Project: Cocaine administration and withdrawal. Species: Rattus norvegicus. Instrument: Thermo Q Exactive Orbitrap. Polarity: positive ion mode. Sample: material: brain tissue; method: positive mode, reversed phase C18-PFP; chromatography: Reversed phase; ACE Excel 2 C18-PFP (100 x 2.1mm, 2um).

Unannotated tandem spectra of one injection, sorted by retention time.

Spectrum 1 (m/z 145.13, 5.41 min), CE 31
(85.09,1.00),(127.03,0.58),(86.19,0.08),(103.07,0.05),(99.08,0.05),(98.17,0.02),(101.02,0.02),(113.14,0.01),(128.13,0.01)

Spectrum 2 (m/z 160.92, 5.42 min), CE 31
(129.09,1.00),(143.11,0.11),(128.00,0.07),(142.08,0.05),(118.07,0.04),(117.10,0.03),(133.18,0.03),(144.20,0.03),(114.11,0.02),(119.17,0.02),(115.05,0.02),(87.19,0.02),(132.18,0.02),(101.16,0.01)

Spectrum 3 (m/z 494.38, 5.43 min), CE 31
(476.37,1.00),(184.05,0.37),(477.30,0.03),(475.35,0.03),(430.76,0.02),(461.22,0.02),(482.01,0.01),(462.20,0.01),(482.72,0.01),(433.04,0.01)

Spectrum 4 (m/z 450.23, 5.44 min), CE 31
(432.95,1.00),(288.91,0.39),(144.94,0.20),(216.74,0.11),(361.01,0.07),(215.86,0.03),(431.47,0.02)

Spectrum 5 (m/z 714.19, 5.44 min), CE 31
(528.85,1.00),(584.93,0.42),(473.06,0.37),(584.21,0.10),(669.42,0.06),(695.50,0.03),(696.46,0.02),(681.36,0.02),(573.43,0.02),(571.58,0.02),(640.38,0.01),(712.62,0.01),(670.64,0.01),(683.38,0.01)

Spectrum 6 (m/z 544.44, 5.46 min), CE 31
(526.34,1.00),(184.13,0.26),(527.25,0.05),(484.34,0.02),(534.34,0.01)

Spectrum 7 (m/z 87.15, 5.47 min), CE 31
(55.11,1.00),(69.11,0.69),(57.16,0.09),(87.14,0.03),(59.00,0.02)

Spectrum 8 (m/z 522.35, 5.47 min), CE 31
(504.93,1.00),(289.06,0.35),(360.87,0.13),(216.78,0.11),(288.34,0.09),(433.04,0.06),(503.35,0.05),(432.39,0.04),(215.99,0.02),(215.35,0.01),(184.15,0.01),(145.07,0.01),(360.09,0.01)

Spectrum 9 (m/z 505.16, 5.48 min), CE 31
(473.24,1.00),(474.79,0.82),(472.27,0.65),(487.36,0.63),(475.64,0.50),(486.25,0.47),(446.21,0.37),(372.51,0.35),(459.15,0.31),(431.47,0.25),(442.53,0.25),(441.13,0.24),(462.59,0.24),(273.02,0.21)

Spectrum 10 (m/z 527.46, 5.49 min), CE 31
(508.94,1.00),(527.39,0.74),(510.24,0.24),(166.70,0.22),(347.14,0.19),(396.40,0.15),(483.35,0.14),(491.20,0.13),(517.83,0.13),(378.17,0.09),(216.73,0.09),(292.10,0.09),(361.75,0.08),(274.19,0.07)

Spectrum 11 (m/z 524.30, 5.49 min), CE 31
(506.07,1.00),(289.90,0.22),(288.94,0.22),(505.30,0.15),(507.08,0.12),(361.87,0.09),(216.83,0.08),(433.45,0.07),(217.80,0.06),(360.93,0.05),(434.12,0.05),(215.99,0.03),(290.97,0.02),(362.92,0.01)

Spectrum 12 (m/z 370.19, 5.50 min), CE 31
(296.03,1.00),(351.31,0.94),(353.44,0.68),(352.80,0.63),(312.86,0.48),(337.40,0.45),(340.92,0.40),(311.04,0.40),(284.31,0.37),(242.22,0.36),(261.15,0.35),(325.23,0.32),(338.07,0.24),(281.19,0.24)

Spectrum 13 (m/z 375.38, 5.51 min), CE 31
(357.20,1.00),(343.26,0.56),(356.30,0.53),(329.31,0.46),(342.23,0.40),(360.37,0.32),(301.11,0.26),(305.27,0.25),(331.37,0.23),(330.33,0.22),(366.40,0.22),(311.33,0.22),(134.93,0.21),(163.11,0.21)

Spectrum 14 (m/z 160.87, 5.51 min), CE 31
(129.03,1.00),(143.04,0.10),(128.00,0.06),(117.12,0.05),(118.10,0.04),(133.13,0.04),(114.08,0.03),(142.10,0.03),(115.05,0.02),(101.13,0.02),(144.03,0.02),(119.21,0.02),(132.10,0.01),(105.09,0.01)

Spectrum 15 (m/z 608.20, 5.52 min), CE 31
(589.37,1.00),(590.28,0.98),(591.25,0.88),(551.27,0.69),(588.76,0.29),(552.33,0.17),(495.28,0.16),(267.02,0.15),(575.52,0.14),(606.46,0.14),(597.85,0.11),(559.65,0.10),(557.35,0.09),(574.68,0.07)

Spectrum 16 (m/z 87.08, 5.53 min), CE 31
(55.06,1.00),(69.07,0.74),(57.16,0.11),(87.06,0.02),(59.24,0.01)

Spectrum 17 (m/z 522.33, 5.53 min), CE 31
(505.01,1.00),(184.10,0.61),(504.35,0.49),(289.03,0.40),(216.73,0.15),(360.90,0.14),(433.11,0.09),(288.22,0.08),(177.02,0.05),(432.29,0.05),(178.16,0.04),(489.18,0.03),(194.85,0.03),(503.27,0.03)

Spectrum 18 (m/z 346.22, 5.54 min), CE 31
(329.09,1.00),(311.23,0.22),(313.01,0.12),(285.08,0.07),(315.17,0.03),(327.46,0.03),(297.26,0.02),(314.10,0.02),(330.06,0.02),(330.95,0.01),(299.15,0.01),(302.52,0.01),(326.68,0.01)

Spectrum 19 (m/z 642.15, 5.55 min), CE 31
(624.21,1.00),(558.32,0.56),(606.32,0.29),(623.40,0.25),(461.26,0.16),(588.12,0.15),(605.64,0.12),(625.29,0.10),(609.17,0.10),(540.41,0.10),(622.23,0.07),(463.49,0.06),(462.33,0.06),(283.01,0.06)

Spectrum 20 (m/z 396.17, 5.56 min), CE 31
(379.22,1.00),(287.27,0.51),(269.30,0.15),(361.24,0.13),(203.19,0.03),(153.08,0.03),(264.89,0.02),(149.11,0.01),(189.13,0.01),(363.16,0.01),(377.27,0.01),(259.29,0.01)

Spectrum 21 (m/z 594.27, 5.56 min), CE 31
(577.06,1.00),(288.93,0.65),(432.93,0.21),(360.96,0.18),(216.73,0.15),(576.34,0.14),(288.26,0.11),(504.99,0.11),(360.33,0.06),(432.03,0.05),(504.29,0.04)

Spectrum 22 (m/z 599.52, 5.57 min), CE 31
(581.19,1.00),(599.54,0.72),(566.61,0.25),(582.21,0.25),(567.36,0.18),(580.29,0.16),(527.47,0.15),(255.28,0.13),(553.15,0.11),(589.69,0.11),(389.37,0.11),(322.07,0.10),(384.54,0.09),(436.80,0.09)

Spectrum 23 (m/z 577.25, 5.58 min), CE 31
(560.04,1.00),(559.28,0.88),(543.97,0.85),(544.58,0.84),(520.34,0.80),(563.29,0.74),(545.47,0.66),(521.26,0.59),(473.28,0.59),(558.08,0.54),(522.57,0.43),(533.34,0.41),(564.62,0.38),(425.29,0.36)

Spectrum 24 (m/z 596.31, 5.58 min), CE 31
(578.03,1.00),(577.07,0.54),(289.05,0.39),(289.99,0.22),(432.97,0.15),(361.00,0.13),(434.00,0.12),(505.53,0.11),(361.93,0.09),(288.37,0.08),(216.80,0.06),(504.56,0.05),(506.29,0.04),(217.77,0.04)

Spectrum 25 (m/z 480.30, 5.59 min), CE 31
(462.13,1.00),(339.31,0.80),(419.10,0.07),(447.17,0.04),(467.62,0.03),(308.23,0.03),(265.31,0.02),(463.27,0.01),(449.25,0.01),(433.07,0.01)

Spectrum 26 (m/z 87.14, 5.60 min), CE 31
(69.16,1.00),(55.11,0.77),(57.09,0.06),(70.16,0.01),(56.12,0.01)

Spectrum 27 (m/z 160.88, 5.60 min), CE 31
(129.03,1.00),(143.07,0.10),(128.00,0.06),(142.09,0.05),(133.13,0.03),(144.17,0.03),(117.08,0.02),(118.06,0.02),(119.09,0.02),(101.21,0.02),(115.15,0.01),(132.09,0.01),(114.19,0.01)

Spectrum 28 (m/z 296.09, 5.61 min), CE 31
(279.17,1.00),(261.29,0.10),(243.20,0.09),(263.14,0.04),(232.84,0.04),(277.20,0.04),(165.19,0.03),(123.16,0.03),(223.32,0.02),(183.09,0.02),(137.21,0.02),(209.13,0.02),(109.21,0.02),(151.11,0.02)

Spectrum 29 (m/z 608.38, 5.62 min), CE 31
(591.24,1.00),(590.34,0.36),(559.52,0.12),(589.24,0.08),(575.21,0.05),(558.64,0.03),(577.38,0.03),(576.36,0.02),(317.20,0.02),(463.43,0.02),(551.23,0.02),(267.13,0.02),(572.78,0.02),(572.07,0.02)

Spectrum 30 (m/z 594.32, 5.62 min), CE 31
(577.08,1.00),(289.13,0.48),(288.48,0.27),(576.44,0.25),(360.87,0.20),(432.97,0.20),(561.38,0.20),(216.76,0.14),(505.10,0.11),(504.29,0.08),(562.42,0.07),(431.96,0.06),(575.36,0.06),(216.07,0.05)

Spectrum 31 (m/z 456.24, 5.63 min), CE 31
(439.10,1.00)

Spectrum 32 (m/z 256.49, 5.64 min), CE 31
(88.14,1.00),(102.10,0.99),(256.22,0.90),(116.16,0.48),(130.09,0.25),(239.21,0.25),(238.20,0.19),(186.20,0.19),(172.24,0.18),(158.20,0.16),(242.16,0.14),(144.21,0.14),(237.18,0.13),(214.36,0.12)

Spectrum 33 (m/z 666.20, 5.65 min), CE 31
(431.25,1.00),(649.10,0.73),(288.96,0.67),(485.23,0.46),(635.52,0.24),(360.80,0.23),(648.48,0.20),(647.53,0.19),(633.36,0.15),(399.22,0.14),(634.50,0.13),(505.14,0.12),(604.73,0.11),(433.04,0.11)

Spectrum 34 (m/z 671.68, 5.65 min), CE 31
(653.49,1.00),(652.68,0.96),(285.86,0.52),(639.48,0.51),(626.40,0.51),(599.53,0.44),(634.57,0.37),(651.25,0.32),(627.41,0.30),(628.25,0.30),(483.16,0.29),(606.92,0.29),(640.54,0.29),(635.57,0.28)

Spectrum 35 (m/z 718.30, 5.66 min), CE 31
(431.29,1.00),(577.07,0.70),(481.32,0.62),(577.79,0.58),(685.60,0.55),(699.80,0.54),(671.59,0.39),(698.96,0.39),(645.47,0.36),(641.55,0.29),(642.72,0.28),(503.33,0.28),(639.38,0.27),(646.63,0.25)

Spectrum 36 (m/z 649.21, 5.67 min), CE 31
(647.45,1.00),(629.46,0.23),(630.61,0.22),(631.71,0.19),(321.22,0.13),(649.58,0.13),(617.44,0.13),(615.50,0.12),(394.23,0.12),(595.06,0.11),(604.88,0.11),(588.94,0.10),(616.44,0.10),(575.15,0.10)

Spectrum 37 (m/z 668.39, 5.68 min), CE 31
(650.18,1.00),(289.03,0.41),(289.97,0.28),(649.50,0.28),(433.94,0.19),(433.14,0.17),(360.82,0.16),(506.14,0.14),(362.03,0.13),(578.00,0.12),(505.16,0.11),(288.36,0.09),(216.75,0.09),(577.10,0.08)

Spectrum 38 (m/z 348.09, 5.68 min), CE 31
(331.17,1.00),(330.54,0.20),(329.25,0.14),(343.21,0.10),(222.95,0.09),(291.16,0.09),(277.19,0.08),(321.16,0.07),(297.23,0.06),(265.12,0.06),(319.29,0.06),(289.10,0.05),(303.26,0.05),(305.24,0.05)

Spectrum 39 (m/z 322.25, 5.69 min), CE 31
(305.31,1.00),(287.35,0.13),(269.21,0.11),(221.26,0.10),(207.11,0.05),(161.13,0.04),(235.17,0.04),(223.26,0.04),(203.25,0.03),(135.15,0.03),(163.22,0.03),(121.15,0.03),(177.10,0.03),(217.26,0.03)

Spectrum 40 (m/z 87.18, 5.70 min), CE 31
(55.07,1.00),(69.07,0.90),(57.13,0.13),(87.20,0.02),(59.22,0.01)

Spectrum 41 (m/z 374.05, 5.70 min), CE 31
(357.11,1.00),(339.34,0.31),(341.19,0.09),(356.09,0.09),(313.08,0.02),(354.93,0.02),(342.97,0.02),(358.60,0.02),(311.04,0.02),(284.64,0.02),(329.18,0.01),(335.28,0.01),(347.12,0.01),(345.14,0.01)

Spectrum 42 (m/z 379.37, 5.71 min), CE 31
(360.94,1.00),(361.97,0.30),(346.45,0.21),(288.73,0.16),(216.75,0.11),(347.35,0.10),(144.92,0.09),(348.35,0.07),(289.38,0.06),(370.60,0.05),(308.61,0.04),(343.19,0.04),(319.22,0.04),(266.19,0.03)

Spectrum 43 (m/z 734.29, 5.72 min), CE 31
(577.43,1.00),(715.79,0.97),(715.06,0.84),(688.84,0.67),(701.59,0.65),(703.53,0.60),(578.46,0.53),(717.79,0.49),(716.77,0.45),(673.50,0.44),(687.60,0.40),(658.34,0.36),(700.91,0.34),(670.18,0.34)

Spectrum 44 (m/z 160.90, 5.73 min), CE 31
(129.00,1.00),(143.05,0.07),(128.36,0.07),(119.10,0.03),(142.06,0.03),(133.12,0.03),(144.07,0.02),(117.09,0.02),(118.12,0.01),(114.29,0.01)

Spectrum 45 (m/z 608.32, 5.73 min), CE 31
(591.26,1.00),(590.35,0.40),(559.46,0.15),(589.14,0.07),(575.48,0.03),(576.46,0.02),(558.23,0.02),(574.54,0.01),(572.65,0.01),(551.22,0.01),(325.23,0.01),(577.63,0.01),(311.31,0.01),(463.42,0.01)

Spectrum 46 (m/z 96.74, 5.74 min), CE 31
(68.89,1.00),(55.18,0.46),(79.18,0.45),(80.08,0.39)

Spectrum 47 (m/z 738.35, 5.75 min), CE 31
(721.14,1.00),(289.06,0.97),(432.96,0.55),(504.87,0.54),(360.99,0.47),(576.84,0.27),(288.35,0.25),(648.89,0.20),(720.33,0.20),(360.10,0.11),(431.97,0.08),(503.41,0.05),(431.11,0.04),(575.77,0.04)

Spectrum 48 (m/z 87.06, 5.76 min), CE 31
(55.08,1.00),(69.09,0.72),(57.18,0.11),(59.13,0.02),(87.13,0.01)

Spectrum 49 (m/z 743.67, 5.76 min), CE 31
(725.21,1.00),(724.42,0.53),(711.44,0.40),(506.18,0.31),(726.29,0.25),(672.73,0.25),(362.35,0.23),(710.28,0.22),(601.54,0.19),(727.50,0.18),(435.41,0.18),(671.62,0.18),(290.86,0.16),(573.50,0.16)

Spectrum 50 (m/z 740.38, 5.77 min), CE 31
(721.19,1.00),(288.90,0.66),(432.91,0.35),(722.14,0.31),(360.90,0.29),(504.98,0.29),(720.53,0.27),(576.98,0.18),(649.05,0.14),(290.06,0.09),(503.96,0.08),(434.00,0.08),(506.04,0.07),(432.08,0.06)

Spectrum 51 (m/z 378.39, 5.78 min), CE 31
(346.22,1.00),(360.47,0.75),(345.20,0.71),(361.16,0.66),(359.11,0.66),(289.18,0.43),(348.43,0.32),(304.78,0.25),(347.40,0.23),(335.22,0.22),(331.14,0.18),(327.28,0.15),(378.38,0.15),(334.36,0.14)

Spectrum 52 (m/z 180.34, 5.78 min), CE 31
(134.12,1.00),(133.11,0.69),(163.07,0.42),(135.10,0.20),(162.19,0.17),(116.05,0.11),(151.15,0.05),(132.10,0.04),(161.01,0.04),(138.18,0.04),(149.00,0.03),(145.11,0.03),(152.11,0.02),(148.02,0.02)

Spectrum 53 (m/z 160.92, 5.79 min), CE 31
(129.01,1.00),(143.05,0.07),(128.02,0.04),(144.15,0.03),(117.12,0.02),(142.06,0.02),(118.14,0.02),(119.21,0.01),(133.03,0.01),(132.17,0.01)

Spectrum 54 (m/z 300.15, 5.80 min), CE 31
(283.04,1.00),(267.07,0.06),(271.01,0.03),(281.16,0.02),(268.10,0.01),(269.09,0.01),(225.19,0.01)

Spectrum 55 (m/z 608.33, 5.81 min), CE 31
(591.24,1.00),(590.46,0.33),(559.50,0.10),(589.50,0.10),(575.75,0.05),(558.87,0.04),(309.42,0.03),(577.43,0.03),(574.81,0.02),(588.69,0.02),(327.45,0.02),(576.47,0.02),(546.94,0.01),(573.44,0.01)

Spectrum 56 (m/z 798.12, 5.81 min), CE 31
(733.14,1.00),(687.34,0.74),(779.66,0.52),(520.48,0.36),(780.79,0.35),(682.54,0.31),(747.29,0.19),(778.62,0.18),(750.42,0.15),(765.67,0.15),(538.12,0.14),(734.07,0.13),(737.46,0.11),(407.13,0.11)

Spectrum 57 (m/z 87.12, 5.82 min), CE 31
(55.09,1.00),(69.06,0.55),(57.15,0.12),(59.08,0.01)

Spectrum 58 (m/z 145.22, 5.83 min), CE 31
(85.13,1.00),(127.04,0.51),(86.18,0.07),(103.12,0.04),(99.07,0.04),(101.08,0.02),(113.12,0.01)

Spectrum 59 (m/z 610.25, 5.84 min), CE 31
(592.20,1.00),(355.06,0.54),(591.17,0.45),(593.26,0.18),(267.12,0.09),(281.07,0.06),(356.07,0.05),(560.50,0.04),(561.43,0.04),(559.66,0.03),(576.82,0.03),(371.05,0.03),(577.46,0.02),(221.10,0.02)

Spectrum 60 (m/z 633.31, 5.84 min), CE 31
(395.33,1.00),(600.45,0.34),(412.76,0.22),(393.30,0.20),(394.39,0.19),(396.22,0.14),(615.49,0.13),(601.39,0.13),(614.78,0.10),(411.48,0.09),(616.86,0.05),(599.49,0.04),(617.91,0.04),(311.68,0.04)

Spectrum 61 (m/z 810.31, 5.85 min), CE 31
(289.05,1.00),(793.05,0.83),(552.26,0.53),(749.39,0.52),(360.77,0.43),(576.97,0.36),(505.11,0.34),(433.11,0.32),(551.25,0.27),(648.86,0.23),(750.49,0.23),(504.37,0.21),(288.22,0.19),(432.46,0.19)

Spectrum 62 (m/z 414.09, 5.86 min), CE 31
(301.23,1.00),(371.36,0.70),(295.32,0.38),(381.18,0.32),(369.33,0.31),(370.68,0.24),(384.89,0.18),(396.42,0.18),(387.20,0.17),(389.26,0.17),(302.21,0.16),(382.93,0.14),(311.15,0.14),(395.16,0.12)

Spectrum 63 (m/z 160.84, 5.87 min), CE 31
(129.10,1.00),(143.07,0.08),(128.14,0.06),(142.21,0.05),(133.13,0.02),(118.08,0.02),(117.15,0.02),(132.19,0.02),(144.20,0.02),(114.31,0.02),(119.13,0.02),(87.20,0.01),(100.11,0.01),(101.17,0.01)

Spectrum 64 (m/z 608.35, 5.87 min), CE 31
(591.32,1.00),(590.70,0.50),(559.40,0.15),(575.23,0.12),(589.33,0.06),(576.26,0.04),(547.25,0.04),(325.24,0.04),(558.65,0.02),(577.35,0.01),(267.26,0.01),(548.38,0.01),(592.95,0.01),(323.38,0.01)

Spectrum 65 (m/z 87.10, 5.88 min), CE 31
(55.09,1.00),(69.17,0.71),(57.12,0.08),(87.21,0.02)

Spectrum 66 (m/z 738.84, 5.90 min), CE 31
(695.40,1.00),(288.93,0.39),(721.24,0.37),(696.35,0.31),(720.46,0.24),(360.97,0.19),(719.56,0.18),(705.49,0.17),(597.51,0.13),(706.92,0.10),(347.22,0.10),(694.75,0.09),(738.69,0.09),(598.38,0.09)

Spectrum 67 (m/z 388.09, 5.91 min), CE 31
(370.95,1.00),(359.07,0.83),(355.16,0.43),(369.27,0.41),(327.16,0.25),(341.11,0.21),(356.27,0.18),(344.63,0.18),(357.17,0.16),(296.36,0.15),(342.75,0.15),(376.73,0.12),(326.42,0.11),(328.26,0.10)

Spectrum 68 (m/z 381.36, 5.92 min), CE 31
(349.25,1.00),(363.19,0.88),(321.48,0.33),(350.18,0.23),(200.76,0.22),(335.20,0.18),(362.32,0.17),(311.18,0.17),(353.20,0.16),(348.10,0.15),(306.42,0.14),(334.30,0.11),(279.13,0.11),(277.36,0.10)

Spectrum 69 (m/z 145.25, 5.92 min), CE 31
(85.10,1.00),(127.10,0.49),(86.11,0.07),(103.19,0.05),(99.16,0.03),(100.98,0.02)

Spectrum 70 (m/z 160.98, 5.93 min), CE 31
(129.00,1.00),(143.03,0.03),(118.13,0.01),(142.07,0.01),(133.07,0.01),(117.09,0.01),(144.19,0.01),(101.14,0.01)

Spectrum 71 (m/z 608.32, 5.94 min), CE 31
(591.27,1.00),(590.53,0.47),(559.52,0.11),(589.15,0.06),(558.81,0.05),(549.26,0.04),(575.49,0.04),(547.23,0.02),(574.79,0.02),(577.41,0.02),(592.17,0.01),(578.15,0.01),(561.10,0.01),(578.82,0.01)

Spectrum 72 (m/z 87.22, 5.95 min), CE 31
(55.08,1.00),(69.09,0.69),(57.07,0.12),(59.17,0.02),(87.22,0.01)

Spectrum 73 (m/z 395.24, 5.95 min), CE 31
(153.04,1.00),(264.85,0.32),(263.98,0.05)

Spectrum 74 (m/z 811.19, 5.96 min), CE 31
(417.30,1.00)

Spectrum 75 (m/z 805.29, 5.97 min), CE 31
(772.87,1.00),(652.15,0.86),(787.07,0.62),(511.87,0.62),(607.80,0.60),(650.72,0.56),(642.80,0.51),(758.62,0.49),(525.08,0.43),(535.25,0.42),(744.54,0.42),(783.23,0.41),(771.54,0.39),(523.82,0.39)

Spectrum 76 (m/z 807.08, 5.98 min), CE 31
(264.36,1.00),(626.60,0.79),(787.15,0.44),(609.36,0.39),(644.57,0.35),(789.50,0.34),(693.48,0.28),(761.89,0.26),(733.68,0.20),(732.86,0.18),(796.37,0.18),(694.87,0.17),(778.02,0.17),(746.08,0.17)

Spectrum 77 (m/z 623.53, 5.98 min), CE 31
(426.25,1.00),(370.08,0.17),(314.25,0.05),(587.25,0.04),(475.07,0.04),(427.39,0.03),(370.70,0.03),(453.12,0.02),(515.14,0.02),(496.61,0.02),(514.42,0.01),(385.08,0.01),(313.63,0.01),(257.99,0.01)

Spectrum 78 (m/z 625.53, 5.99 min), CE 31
(427.37,1.00),(426.50,0.51),(428.29,0.46),(371.00,0.20),(372.09,0.12),(315.22,0.05),(314.47,0.04),(316.02,0.03),(589.31,0.02),(477.16,0.02),(369.98,0.02),(429.29,0.02),(455.33,0.02),(590.48,0.02)

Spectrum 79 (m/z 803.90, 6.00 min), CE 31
(605.39,1.00),(771.21,0.67),(641.10,0.63),(643.11,0.61),(759.67,0.59),(784.74,0.49),(524.39,0.43),(760.72,0.42),(758.44,0.42),(779.46,0.41),(689.09,0.38),(647.27,0.38),(681.46,0.37),(738.48,0.37)

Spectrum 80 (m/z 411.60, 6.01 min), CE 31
(350.81,1.00),(366.90,0.28),(394.28,0.28),(379.10,0.25),(352.84,0.21),(367.97,0.21),(285.21,0.20),(351.92,0.16),(349.60,0.15),(365.96,0.15),(368.85,0.14),(380.38,0.14),(385.02,0.13),(364.84,0.13)

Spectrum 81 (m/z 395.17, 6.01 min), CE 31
(153.08,1.00),(264.83,0.29),(264.13,0.08),(152.22,0.04)

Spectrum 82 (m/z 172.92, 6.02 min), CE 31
(141.04,1.00),(158.89,0.01)

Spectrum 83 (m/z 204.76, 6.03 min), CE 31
(161.00,1.00),(187.14,0.58),(186.09,0.32),(159.91,0.16),(170.01,0.16),(179.05,0.15),(171.93,0.10),(173.05,0.10),(84.15,0.05),(177.08,0.05),(169.17,0.05),(188.09,0.03),(126.05,0.03),(162.15,0.03)

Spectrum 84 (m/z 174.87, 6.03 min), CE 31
(143.04,1.00),(160.84,0.01),(141.02,0.01)

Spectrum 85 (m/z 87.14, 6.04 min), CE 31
(55.09,1.00),(69.10,0.63),(57.10,0.08),(87.20,0.02),(59.18,0.01)

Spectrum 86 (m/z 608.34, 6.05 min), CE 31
(591.22,1.00),(590.39,0.51),(559.51,0.11),(589.37,0.08),(574.79,0.04),(558.69,0.03),(575.74,0.03),(561.04,0.02),(573.57,0.02),(577.51,0.02),(562.08,0.02),(563.04,0.02),(576.76,0.02),(563.90,0.01)

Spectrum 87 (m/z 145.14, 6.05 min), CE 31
(85.09,1.00),(127.05,0.42),(101.04,0.11),(86.09,0.06),(103.08,0.05),(99.08,0.02),(100.02,0.01)

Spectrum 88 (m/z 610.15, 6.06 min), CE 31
(591.22,1.00),(592.21,0.46),(355.10,0.04),(593.35,0.03),(574.42,0.03),(560.46,0.03),(559.36,0.03),(573.44,0.02),(577.22,0.02),(575.58,0.01),(576.50,0.01),(339.35,0.01),(281.14,0.01)

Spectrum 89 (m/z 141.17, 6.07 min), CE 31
(109.03,1.00),(84.08,0.78),(96.99,0.54),(85.15,0.24),(127.02,0.21),(141.07,0.07),(123.10,0.05),(58.20,0.04),(124.23,0.02),(82.22,0.02),(95.19,0.02),(98.16,0.02),(122.42,0.02),(121.14,0.01)

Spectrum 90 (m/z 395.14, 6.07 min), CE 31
(153.04,1.00),(264.68,0.49),(152.23,0.14),(363.10,0.10),(348.91,0.06),(377.29,0.06),(365.00,0.05),(364.10,0.04),(362.27,0.03),(263.01,0.02),(350.94,0.02),(376.13,0.02),(238.89,0.02),(380.29,0.02)

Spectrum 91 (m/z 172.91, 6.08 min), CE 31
(141.04,1.00),(158.91,0.01)
